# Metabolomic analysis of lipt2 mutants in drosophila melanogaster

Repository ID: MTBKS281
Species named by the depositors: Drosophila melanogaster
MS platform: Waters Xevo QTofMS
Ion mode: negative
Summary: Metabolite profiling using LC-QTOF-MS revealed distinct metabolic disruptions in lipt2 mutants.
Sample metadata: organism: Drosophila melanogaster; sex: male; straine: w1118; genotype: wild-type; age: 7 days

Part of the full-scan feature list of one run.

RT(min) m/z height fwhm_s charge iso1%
1.70 116.970 1.3e1 9 - -
1.70 322.965 3.6e0 6 - -
1.71 181.072 1.8e1 6 - -
1.71 143.977 4.1e0 5 - -
1.71 87.004 3.0e0 6 - -
1.72 116.927 2.8e1 15 - -
1.72 142.015 9.1e0 6 - -
1.73 118.930 1.3e1 9 - -
1.75 119.034 1.7e1 7 - -
1.75 202.094 5.1e0 20 - -
1.76 108.901 1.6e1 13 - -
1.76 157.993 1.5e1 13 - -
1.76 242.077 4.1e0 4 - -
1.78 168.839 4.1e0 7 - -
1.79 119.038 1.3e1 11 - -
1.79 114.055 6.1e0 8 - -
1.79 100.937 5.1e0 6 - -
1.80 243.056 1.5e1 6 - -
1.80 134.942 9.1e0 8 - -
1.80 323.157 8.4e0 6 - -
1.80 117.926 5.1e0 8 - -
1.80 223.017 3.0e0 6 - -
1.82 243.061 2.0e1 8 - -
1.82 181.068 1.4e1 8 - -
1.83 114.052 6.1e0 4 - -
1.86 221.974 1.1e1 4 - -
1.88 337.065 8.1e0 4 - -
1.89 219.977 2.3e1 4 - -
1.89 203.071 4.8e0 4 - -
1.90 168.028 2.1e1 13 - -
1.90 78.959 3.0e0 6 - -
1.91 74.939 6.1e0 2 - -
1.93 244.015 2.4e1 4 - -
1.95 217.005 3.4e1 8 - -
1.95 369.013 2.9e1 8 - -
1.95 353.035 2.1e1 6 - -
1.95 518.064 1.4e1 3 - -
1.95 88.039 8.1e0 8 - -
1.96 134.895 2.3e1 8 - -
1.96 334.058 1.1e1 3 - -
1.96 146.934 4.1e0 4 - -
1.96 589.984 4.1e0 4 - -
1.97 480.895 2.0e0 5 - -
1.98 72.944 2.1e1 21 - -
1.99 114.056 7.0e0 6 - -
2.00 157.996 8.1e0 8 - -
2.03 258.034 2.6e1 7 - -
2.03 281.980 1.3e1 6 - -
2.03 257.940 9.3e0 6 - -
2.03 406.983 6.9e0 6 - -
2.03 443.044 5.1e0 5 - -
2.04 134.890 1.7e1 8 - -
2.05 70.948 2.2e1 22 - -
2.05 228.043 1.3e1 6 - -
2.05 114.052 8.1e0 6 - -
2.06 156.106 5.1e0 8 - -
2.08 61.013 3.0e0 6 - -
2.08 114.935 3.0e0 9 - -
2.10 116.974 1.2e1 5 - -
2.10 74.940 6.1e0 11 - -
2.10 94.928 2.0e0 6 - -
2.11 117.926 5.1e0 7 - -
2.11 239.981 2.0e0 4 - -
2.12 202.090 9.1e0 6 - -
2.13 119.034 1.8e1 6 - -
2.13 314.988 5.3e0 6 - -
2.14 132.948 1.3e1 4 - -
2.14 100.937 7.1e0 6 - -
2.14 140.010 5.1e0 3 - -
2.14 192.962 4.1e0 8 - -
2.15 181.066 1.3e1 6 - -
2.15 102.955 6.1e0 7 - -
2.15 322.955 5.1e0 4 - -
2.17 157.994 1.4e1 5 - -
2.17 134.944 9.2e0 6 - -
2.17 243.065 9.1e0 5 - -
2.17 234.970 7.1e0 6 - -
2.18 119.038 1.3e1 10 - -
2.18 168.834 4.1e0 6 - -
2.19 108.901 1.5e1 15 - -
2.19 172.829 5.1e0 8 - -
2.20 158.987 2.3e1 4 - -
2.20 214.046 2.0e0 6 - -
2.21 202.985 2.3e1 8 - -
2.21 128.959 1.5e1 15 - -
2.21 89.020 4.1e0 6 - -
2.22 160.936 9.1e0 8 - -
2.24 127.002 3.7e1 34 - -
2.24 236.974 6.0e0 5 - -
2.28 110.898 1.1e1 4 - -
2.28 202.098 7.1e0 6 - -
2.28 60.016 5.1e0 4 - -
2.29 132.943 2.0e1 5 - -
2.29 240.968 1.3e1 6 - -
2.29 112.989 1.2e1 6 - -
2.29 352.948 5.1e0 13 - -
2.29 279.039 3.0e0 6 - -
2.32 157.993 1.6e1 15 - -
2.32 157.125 4.1e0 2 - -
2.33 201.026 5.1e0 5 - -
2.33 196.056 3.0e0 6 - -
2.34 158.992 2.1e1 15 - -
2.34 160.938 1.3e1 5 - -
2.34 173.011 9.1e0 8 - -
2.34 159.262 2.0e0 5 - -
2.35 116.928 3.1e1 34 - -
2.35 134.891 1.7e1 6 - -
2.35 170.835 1.1e1 8 - -
2.36 118.928 1.8e1 11 - -
2.36 333.075 5.6e0 6 - -
2.36 92.928 5.1e0 8 - -
2.38 228.993 9.5e0 8 - -
2.38 136.890 6.6e0 5 - -
2.38 112.896 4.1e0 8 - -
2.39 71.015 3.8e0 6 - -
2.40 89.022 7.1e0 7 - -
2.40 166.045 5.3e0 4 - -
2.41 134.946 8.1e0 4 - -
2.41 114.053 6.1e0 10 - -
2.41 352.938 4.1e0 4 - -
2.43 158.992 2.0e1 6 - -
2.43 142.023 1.0e1 3 - -
2.43 258.027 3.0e0 6 - -
2.43 430.067 2.0e0 3 - -
2.45 270.981 6.2e0 9 - -
2.45 263.036 6.1e0 5 - -
2.45 156.108 3.0e0 5 - -
2.46 293.028 1.7e1 6 - -
2.47 226.992 7.7e0 5 - -
2.47 99.008 6.1e0 7 - -
2.48 391.000 5.1e0 5 - -
2.49 429.068 1.3e1 8 - -
2.51 142.019 8.1e0 6 - -
2.51 156.108 3.0e0 5 - -
2.52 112.984 1.6e1 18 - -
2.52 72.943 1.3e1 6 - -
2.52 137.037 1.1e1 4 - -
2.52 314.974 5.1e0 4 - -
2.52 87.003 3.0e0 6 - -
2.52 61.018 2.0e0 9 - -
2.53 74.939 4.1e0 7 - -
2.53 157.761 2.0e0 7 - -
2.53 178.942 2.0e0 6 - -
2.54 391.112 5.1e0 10 - -
2.55 126.999 3.6e1 6 - -
2.55 129.017 1.5e1 7 - -
2.55 234.974 7.1e0 6 - -
2.55 83.016 2.0e0 6 - -
2.56 102.956 3.0e0 7 - -
2.56 92.924 2.0e0 4 - -
2.62 119.035 1.6e1 32 - -
2.62 164.953 1.4e1 4 - -
2.62 61.018 2.0e0 9 - -
2.63 180.932 1.8e1 7 - -
2.64 216.926 3.7e1 6 - -
2.64 158.925 2.7e1 4 - -
2.64 135.029 1.8e1 10 - -
2.64 131.032 1.3e1 7 - -
2.64 114.934 5.1e0 8 - -
2.66 722.778 2.5e1 5 - -
2.66 412.886 2.3e1 6 - -
2.66 113.020 1.6e1 3 - -
2.66 234.901 1.5e1 6 - -
2.66 101.024 7.7e0 6 - -
2.66 370.834 6.1e0 5 - -
2.66 199.412 5.0e0 6 - -
2.67 314.899 3.3e1 4 - -
2.67 89.023 2.2e1 6 - -
2.67 564.794 2.1e1 4 - -
2.67 165.037 1.4e1 6 - -
2.67 103.003 1.1e1 6 - -
2.67 646.791 1.0e1 5 - -
2.67 98.477 5.8e0 6 - -
2.68 214.893 3.4e1 6 - -
2.68 129.019 3.3e1 8 - -
2.68 72.994 1.1e1 6 - -
2.68 179.051 1.1e1 3 - -
2.68 510.857 1.0e1 4 - -
2.68 71.011 6.1e0 3 - -
2.68 80.967 4.1e0 5 - -
2.69 219.044 1.5e1 11 - -
2.69 602.733 7.1e0 5 - -
2.69 98.231 6.1e0 4 - -
2.69 60.018 4.1e0 4 - -
2.70 210.981 1.7e1 5 - -
2.70 111.008 1.6e1 4 - -
2.70 170.833 1.0e1 8 - -
2.73 118.923 1.5e1 4 - -
2.74 110.899 2.7e1 7 - -
2.74 74.941 1.8e1 10 - -
2.74 116.970 1.4e1 5 - -
2.75 108.903 2.9e1 8 - -
2.76 202.093 3.1e1 6 - -
2.76 142.020 8.1e0 6 - -
2.76 192.958 6.1e0 5 - -
2.78 94.926 1.0e1 7 - -
2.78 168.835 8.1e0 4 - -
2.78 105.022 2.0e0 8 - -
2.80 134.048 1.7e1 7 - -
2.81 119.031 9.6e0 5 - -
2.81 100.933 8.1e0 8 - -
2.81 172.021 4.0e0 5 - -
2.83 99.010 2.4e1 9 - -
2.83 78.958 2.1e1 4 - -
2.83 157.996 1.2e1 9 - -
2.83 318.945 4.1e0 4 - -
2.84 139.027 3.6e1 6 - -
2.84 112.987 1.8e1 6 - -
2.84 172.832 9.1e0 6 - -
2.85 96.019 2.8e1 5 - -
2.85 170.833 1.8e1 2 - -
2.85 111.010 1.7e1 4 - -
2.85 196.057 1.0e1 7 - -
2.85 295.162 6.1e0 5 - -
2.87 134.044 2.3e1 5 - -
2.87 114.056 7.1e0 6 - -
2.87 103.005 4.1e0 14 - -
2.88 128.957 1.5e1 7 - -
2.92 281.005 1.1e1 3 - -
2.92 138.978 7.1e0 4 - -
2.94 119.035 1.5e1 18 - -
2.96 143.979 6.0e0 6 - -
2.96 89.026 4.1e0 5 - -
2.96 108.898 4.1e0 8 - -
2.97 158.987 2.1e1 4 - -
2.97 134.943 4.1e0 5 - -
3.01 167.017 2.2e1 10 - -
3.01 202.986 2.1e1 20 - -
3.01 78.957 1.1e1 5 - -
3.03 111.009 3.0e1 8 - -
3.03 256.970 7.1e0 7 - -
3.03 246.944 4.1e0 4 - -
3.04 181.071 1.5e1 17 - -
3.04 208.986 6.1e0 4 - -
3.04 88.984 2.0e0 6 - -
3.05 191.017 1.4e1 8 - -
3.07 114.998 1.3e1 6 - -
3.08 182.967 1.6e1 9 - -
3.09 194.951 4.1e0 7 - -
3.09 237.026 3.0e0 6 - -
3.16 134.944 6.1e0 5 - -
3.16 198.015 3.0e0 5 - -
3.16 72.939 2.0e0 7 - -
3.17 114.055 5.1e0 3 - -
3.17 242.958 4.2e0 6 - -
3.17 560.901 2.0e0 5 - -
3.18 119.033 1.6e1 16 - -
3.19 260.021 3.0e1 3 - -
3.19 541.031 6.1e0 3 - -
3.22 223.012 4.1e0 7 - -
3.22 708.879 2.0e0 6 - -
3.23 132.948 1.5e1 10 - -
3.23 160.937 6.4e0 6 - -
3.24 332.955 2.5e1 4 - -
3.24 158.989 2.3e1 8 - -
3.24 296.987 9.1e0 7 - -
3.26 519.046 2.1e1 4 - -
3.26 109.043 2.0e0 4 - -
3.27 557.000 1.9e1 3 - -
3.27 108.902 1.5e1 6 - -
3.27 116.970 7.4e0 6 - -
3.29 174.829 6.1e0 4 - -
3.29 142.018 5.4e0 5 - -
3.29 100.932 5.1e0 4 - -
3.30 103.039 8.1e0 4 - -
3.31 254.967 2.0e1 10 - -
3.32 226.998 2.7e1 12 - -
3.32 195.047 2.1e1 4 - -
3.32 242.072 3.0e0 6 - -
3.33 445.054 3.5e1 6 - -
3.33 897.006 2.9e1 4 - -
3.33 202.094 2.3e1 6 - -
3.33 574.973 9.1e0 3 - -
3.33 454.902 7.1e0 6 - -
3.33 175.456 3.0e0 6 - -
3.35 762.964 1.7e1 4 - -
3.35 789.066 9.1e0 4 - -
3.35 366.052 5.1e0 6 - -
3.35 800.911 4.1e0 7 - -
3.36 206.983 2.6e1 8 - -
3.36 172.836 1.9e1 7 - -
3.36 418.927 1.4e1 8 - -
3.36 153.870 1.0e1 11 - -
3.36 174.832 9.7e0 9 - -
3.36 101.026 5.1e0 9 - -
3.37 116.927 3.3e1 13 1 12
3.37 246.936 2.7e1 9 - -
3.37 468.989 9.1e0 4 - -
3.37 191.016 7.0e0 4 - -
3.38 170.831 1.6e1 15 - -
3.38 238.990 1.0e1 6 - -
3.38 80.916 3.0e0 4 - -
3.39 181.069 1.5e1 6 - -
3.42 202.987 9.1e0 4 - -
3.42 130.953 6.1e0 7 - -
3.42 89.024 6.1e0 6 - -
3.42 92.926 4.1e0 5 - -
3.43 134.944 1.1e1 4 - -
3.44 202.093 3.5e1 6 - -
3.44 229.008 9.9e0 6 - -
3.45 110.900 3.1e1 6 - -
3.45 74.940 1.9e1 11 - -
3.45 183.011 6.1e0 7 - -
3.46 92.929 1.3e1 11 - -
3.46 112.896 6.1e0 10 - -
3.47 108.903 3.6e1 7 - -
3.47 168.838 1.3e1 4 - -
3.47 118.974 6.1e0 7 - -
3.47 60.016 5.1e0 8 - -
3.47 101.020 4.6e0 6 - -
3.49 170.836 1.3e1 5 - -
3.49 226.994 1.2e1 7 - -
3.49 153.866 7.1e0 4 - -
3.49 195.036 6.1e0 4 - -
3.50 112.986 1.3e1 4 - -
3.52 100.932 1.2e1 8 - -
3.52 135.891 5.6e0 4 - -
3.54 202.985 1.6e1 8 - -
3.54 162.843 3.0e0 7 - -
3.56 146.981 2.2e1 6 - -
3.56 259.022 1.3e1 6 - -
3.57 197.808 3.5e1 6 - -
3.57 152.993 2.2e1 4 - -
3.58 162.954 3.7e1 6 - -
3.59 195.811 2.7e1 6 - -
3.59 199.803 1.8e1 8 - -
3.59 125.002 1.3e1 6 - -
3.59 115.022 7.1e0 7 - -
3.59 87.010 6.1e0 6 - -
3.59 169.831 4.1e0 6 - -
3.60 87.005 6.1e0 8 - -
3.62 60.017 8.1e0 4 - -
3.62 352.951 6.1e0 5 - -
3.62 74.940 6.1e0 3 - -
3.62 159.942 5.1e0 5 - -
3.64 128.958 1.0e1 6 - -
3.64 117.929 4.5e0 6 - -
3.65 398.952 4.1e0 6 - -
3.65 61.019 3.0e0 8 - -
3.66 157.994 2.2e1 32 - -
3.66 365.046 8.1e0 9 - -
3.66 87.013 5.8e0 7 - -
3.66 203.098 3.0e0 5 - -
3.67 144.974 7.1e0 9 - -
3.67 92.926 6.1e0 5 - -
3.68 170.835 1.3e1 6 - -
3.68 158.471 2.0e0 6 - -
3.69 168.992 1.0e1 8 - -
3.69 259.018 9.1e0 4 - -
3.69 118.971 8.1e0 6 - -
3.69 468.177 5.1e0 6 - -
3.69 463.033 4.1e0 6 - -
3.69 188.967 4.1e0 4 - -
3.71 303.051 3.7e1 6 - -
3.71 341.003 1.6e1 8 - -
3.71 100.931 1.2e1 7 - -
3.71 120.929 7.1e0 6 - -
3.71 112.898 5.1e0 6 - -
3.72 268.075 3.0e1 8 - -
3.72 202.096 1.4e1 5 - -
3.72 305.050 1.2e1 7 - -
3.72 325.033 4.1e0 8 - -
3.73 202.986 1.8e1 15 - -
3.73 118.932 1.7e1 8 - -
3.73 146.042 1.2e1 6 - -
3.73 120.924 9.4e0 7 - -
3.73 378.976 5.1e0 5 - -
3.74 82.972 2.0e0 4 - -
3.75 119.034 2.9e1 4 - -
3.75 135.898 6.1e0 6 - -
3.75 94.927 5.1e0 4 - -
3.75 128.032 2.0e0 10 - -
3.75 99.961 2.0e0 4 - -
3.77 181.068 1.7e1 12 - -
3.78 158.937 8.1e0 12 - -
3.79 153.868 7.1e0 4 - -
3.80 201.025 6.8e0 7 - -
3.80 328.906 3.0e0 7 - -
3.81 103.039 3.0e0 5 - -
3.81 101.022 3.0e0 8 - -
3.82 162.929 6.1e0 6 - -
3.84 132.946 3.3e1 20 - -
3.84 92.928 1.5e1 11 - -
3.84 195.812 1.4e1 10 - -
3.86 199.810 7.1e0 6 - -
3.86 78.964 5.1e0 8 - -
3.87 105.018 3.0e0 6 - -
3.87 104.954 2.0e0 6 - -
3.87 183.019 2.0e0 11 - -
3.88 170.835 1.4e1 7 - -
3.91 202.095 2.4e1 6 - -
3.91 302.945 1.4e1 5 - -
3.91 220.929 2.0e0 5 - -
3.92 200.097 2.8e1 18 - -
3.92 179.051 6.1e0 3 - -
3.93 155.871 4.1e0 6 - -
3.93 83.018 2.0e0 6 - -
3.94 116.970 2.3e1 6 - -
3.94 158.934 1.1e1 6 - -
3.94 118.972 8.1e0 8 - -
